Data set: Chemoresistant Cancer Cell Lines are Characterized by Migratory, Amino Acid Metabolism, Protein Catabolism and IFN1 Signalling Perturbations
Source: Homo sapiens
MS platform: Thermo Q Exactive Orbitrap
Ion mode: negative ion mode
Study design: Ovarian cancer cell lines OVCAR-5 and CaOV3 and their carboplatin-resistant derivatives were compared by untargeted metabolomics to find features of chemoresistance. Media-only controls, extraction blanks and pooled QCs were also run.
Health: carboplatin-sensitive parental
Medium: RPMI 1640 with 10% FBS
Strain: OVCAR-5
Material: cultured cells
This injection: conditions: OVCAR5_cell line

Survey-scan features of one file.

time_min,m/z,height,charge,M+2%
3.29,715.6087,2.1e6,-,-
3.29,724.5972,1.4e6,-,-
3.29,267.2328,1.3e6,-,-
3.29,407.6557,9.8e5,-,-
3.29,375.2715,9.3e5,-,-
3.29,393.2763,9.2e5,-,-
3.29,530.9957,8.7e5,-,-
3.29,714.5058,7.9e5,-,-
3.29,455.1982,6.3e5,-,-
3.30,336.3263,1.9e6,-,-
3.30,418.3165,1.9e6,-,-
3.30,403.3039,1.2e6,-,-
3.30,742.5374,1.0e6,-,-
3.30,446.0600,7.1e5,-,-
3.32,793.5411,1.9e6,-,-
3.32,472.0922,1.2e6,-,-
3.32,749.4882,6.3e5,-,-
3.33,614.5425,2.4e6,-,-
3.33,239.2009,1.2e6,-,-
3.33,420.2956,1.1e6,-,-
3.33,694.5655,9.0e5,-,-
3.33,227.2130,7.2e5,-,-
3.33,409.2008,7.0e5,-,-
3.33,277.2174,6.4e5,-,-
3.35,442.0636,1.6e6,-,-
3.35,716.6107,1.5e6,-,-
3.35,241.0719,1.1e6,-,-
3.36,299.2585,2.4e6,-,-
3.36,659.5457,1.9e6,1,-
3.36,255.2836,1.1e6,-,-
3.36,389.3263,1.1e6,-,-
3.36,254.2208,9.8e5,-,-
3.36,359.2228,7.0e5,-,-
3.36,342.3088,6.5e5,-,-
3.36,365.2457,6.1e5,-,-
3.36,249.0791,5.2e5,-,-
3.38,402.2931,2.4e6,-,-
3.38,277.1801,1.9e6,-,-
3.38,761.5440,1.5e6,-,-
3.38,388.1549,1.2e6,-,-
3.38,335.2229,9.2e5,-,-
3.38,92.0672,5.1e5,-,-
3.39,255.1960,2.1e6,-,-
3.39,225.1853,1.9e6,-,-
3.39,301.2379,8.5e5,-,-
3.39,623.3194,7.0e5,-,-
3.39,535.2819,6.3e5,-,-
3.41,239.1282,1.1e6,-,-
3.41,773.5320,6.3e5,-,-
3.41,273.6290,6.1e5,-,-
3.42,316.2936,1.9e6,-,-
3.42,269.2117,1.7e6,-,-
3.42,437.2462,1.2e6,-,-
3.44,271.2271,2.2e6,-,-
3.44,213.1857,1.9e6,-,-
3.44,485.1915,1.1e6,-,-
3.44,283.3060,8.5e5,-,-
3.44,747.5175,6.8e5,-,-
3.44,391.2885,6.7e5,-,-
3.44,790.5223,6.4e5,-,-
3.45,483.1933,1.2e6,-,-
3.45,221.1544,7.0e5,-,-
3.45,221.7890,4.1e5,-,-
3.47,524.2971,5.7e5,-,-
3.47,255.3398,4.8e5,-,-
3.48,359.2798,1.1e6,-,-
3.48,244.1370,9.0e5,-,-
3.50,598.3063,1.9e6,1,-
3.50,199.1336,9.1e5,-,-
3.50,197.1544,8.2e5,-,-
3.50,377.2326,6.0e5,-,-
3.51,345.2635,1.2e6,-,-
3.51,541.4463,9.6e5,-,-
3.53,522.2828,1.5e6,-,-
3.53,283.3154,1.2e6,-,-
3.53,450.2185,9.2e5,-,-
3.53,269.1388,9.0e5,-,-
3.53,203.8438,6.3e5,-,-
3.53,272.0718,5.9e5,-,-
3.53,749.4926,5.7e5,-,-
3.53,571.2875,5.7e5,-,-
3.53,210.8631,4.6e5,-,-
3.54,255.1805,1.2e6,-,-
3.54,371.9673,6.4e5,-,-
3.54,383.2792,5.1e5,-,-
3.54,861.5466,4.8e5,-,-
3.56,288.1270,2.4e6,-,-
3.56,513.4146,1.4e6,-,-
3.56,778.5577,1.0e6,-,-
3.56,312.2987,5.2e5,-,-
3.57,667.5317,1.8e6,-,-
3.57,777.5226,6.9e5,-,-
3.57,99.0813,6.3e5,-,-
3.57,100.9853,4.2e5,-,-
3.59,371.2180,6.2e5,-,-
3.59,243.1964,5.7e5,-,-
3.59,766.5221,5.3e5,-,-
3.59,212.8614,5.1e5,-,-
3.60,713.5737,1.0e6,-,-
3.60,211.1337,6.3e5,-,-
3.60,344.3247,5.1e5,-,-
3.60,697.5680,5.0e5,-,-
3.62,305.7629,1.8e6,-,-
3.62,353.2325,7.8e5,-,-
3.62,569.2719,7.3e5,-,-
3.62,390.7252,5.7e5,-,-
3.62,230.8270,5.2e5,-,-
3.62,221.7888,4.9e5,-,-
3.62,240.9130,4.7e5,-,-
3.62,309.2793,4.7e5,-,-
3.62,535.2799,3.8e5,-,-
3.63,437.2343,7.6e5,-,-
3.63,169.1230,6.2e5,-,-
3.63,355.2470,5.9e5,-,-
3.63,345.1488,5.7e5,-,-
3.63,319.7597,5.5e5,-,-
3.63,221.1809,5.1e5,-,-
3.63,660.5486,4.4e5,-,-
3.65,138.8599,1.1e6,-,-
3.65,181.1230,1.1e6,-,-
3.65,241.0721,5.2e5,-,-
3.65,678.4985,4.9e5,-,-
3.66,366.1200,1.1e6,-,-
3.66,666.5342,5.4e5,-,-
3.66,343.1700,3.9e5,-,-
3.66,171.0662,3.3e5,-,-
3.68,253.1440,9.3e5,-,-
3.68,716.6109,5.7e5,-,-
3.68,722.5979,4.6e5,-,-
3.68,233.1539,4.1e5,-,-
3.70,498.2882,1.1e6,-,-
3.70,584.3545,6.8e5,-,-
3.70,779.5615,5.2e5,-,-
3.71,821.5726,2.3e6,-,-
3.71,215.1649,6.1e5,-,-
3.71,365.2452,4.2e5,-,-
3.71,483.6269,4.0e5,-,-
3.71,741.4977,3.9e5,-,-
3.71,130.9309,3.2e5,-,-
3.73,187.1336,6.1e5,-,-
3.73,183.1302,5.0e5,-,-
3.73,559.5639,4.8e5,-,-
3.73,100.9854,4.7e5,-,-
3.73,433.1390,2.7e5,-,-
3.74,301.7670,1.8e6,-,-
3.74,427.1677,5.0e5,-,-
3.74,157.1298,4.1e5,-,-
3.74,157.1163,4.0e5,-,-
3.74,132.8750,2.6e5,-,-
3.76,457.1959,5.2e5,-,-
3.76,221.8114,4.6e5,-,-
3.76,283.2017,4.3e5,-,-
3.77,367.7293,6.5e5,-,-
3.77,464.3133,3.8e5,-,-
3.77,221.1816,3.7e5,-,-
3.79,155.1074,4.8e5,-,-
3.79,516.3296,4.3e5,-,-
3.79,255.1255,3.4e5,-,-
3.80,372.7330,5.0e5,-,-
3.80,463.6630,4.2e5,-,-
3.80,123.8978,2.5e5,-,-
3.82,205.8669,8.4e5,-,-
3.82,583.5243,3.4e5,-,-
3.83,581.5265,5.6e5,-,-
3.83,519.9214,5.2e5,-,-
3.83,654.4907,5.0e5,-,-
3.83,212.8612,4.2e5,-,-
3.83,98.9666,3.3e5,-,-
3.83,228.8290,3.3e5,-,-
3.85,96.9353,2.6e6,-,-
3.85,691.3986,1.7e6,1,-
3.85,470.6310,1.4e6,-,-
3.85,434.9836,6.0e5,-,-
3.85,255.2835,5.9e5,-,-
3.85,307.7611,5.1e5,-,-
3.85,123.9063,3.9e5,-,-
3.85,105.9390,3.2e5,-,-
3.85,171.0661,3.0e5,-,-
3.85,123.8970,2.9e5,-,-
3.86,413.0231,9.2e5,-,-
3.86,116.9343,7.9e5,-,-
3.86,200.1413,6.0e5,-,-
3.86,785.4254,5.1e5,-,-
3.86,294.7994,4.7e5,-,-
3.86,117.0343,4.3e5,-,-
3.86,500.2781,3.6e5,-,-
3.86,391.2879,3.1e5,-,-
3.88,561.5615,1.3e6,-,-
3.88,394.6950,8.3e5,-,-
3.88,663.3667,7.0e5,-,-
3.88,161.8840,5.4e5,-,-
3.88,729.1089,5.0e5,-,-
3.88,283.2220,4.8e5,-,-
3.88,415.0213,4.8e5,-,-
3.88,521.9198,4.6e5,-,-
3.88,579.5287,3.9e5,-,-
3.89,313.7332,5.5e5,-,-
3.89,650.4943,4.8e5,-,-
3.89,392.2650,4.0e5,-,-
3.89,224.8011,3.9e5,-,-
